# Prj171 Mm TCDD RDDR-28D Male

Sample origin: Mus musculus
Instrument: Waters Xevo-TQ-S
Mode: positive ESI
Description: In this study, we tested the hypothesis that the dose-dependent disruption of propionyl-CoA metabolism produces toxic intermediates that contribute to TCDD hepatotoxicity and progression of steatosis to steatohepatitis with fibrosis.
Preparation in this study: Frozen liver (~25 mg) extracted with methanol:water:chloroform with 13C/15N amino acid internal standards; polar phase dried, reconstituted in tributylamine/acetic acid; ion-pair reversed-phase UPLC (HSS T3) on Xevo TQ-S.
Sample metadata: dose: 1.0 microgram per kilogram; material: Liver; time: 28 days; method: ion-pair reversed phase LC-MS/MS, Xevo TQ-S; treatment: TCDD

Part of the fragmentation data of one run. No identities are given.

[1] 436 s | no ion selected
mz	RelativeIntensity
150.1000	1.00
156.1000	0.65
194.0000	0.06

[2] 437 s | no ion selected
mz	RelativeIntensity
150.1000	1.00
156.1000	0.52
194.0000	0.07

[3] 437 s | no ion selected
mz	RelativeIntensity
150.1000	1.00
156.1000	0.50
194.0000	0.06
208.0000	0.04

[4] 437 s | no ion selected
mz	RelativeIntensity
150.1000	1.00
156.1000	0.47
194.0000	0.06
208.0000	0.04

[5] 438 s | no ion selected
mz	RelativeIntensity
150.1000	1.00
156.1000	0.50
194.0000	0.07
208.0000	0.03

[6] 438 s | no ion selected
mz	RelativeIntensity
150.1000	1.00
156.1000	0.49
194.0000	0.12

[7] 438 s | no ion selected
mz	RelativeIntensity
150.1000	1.00
156.1000	0.47
194.0000	0.10

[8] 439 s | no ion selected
mz	RelativeIntensity
150.1000	1.00
156.1000	0.45
194.0000	0.10

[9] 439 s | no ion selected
mz	RelativeIntensity
150.1000	1.00
156.1000	0.48
194.0000	0.12

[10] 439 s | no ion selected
mz	RelativeIntensity
150.1000	1.00
156.1000	0.61
194.0000	0.08
208.0000	0.02

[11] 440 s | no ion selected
mz	RelativeIntensity
150.1000	1.00
156.1000	0.52
194.0000	0.14
208.0000	0.03

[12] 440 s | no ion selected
mz	RelativeIntensity
150.1000	1.00
156.1000	0.48
194.0000	0.10
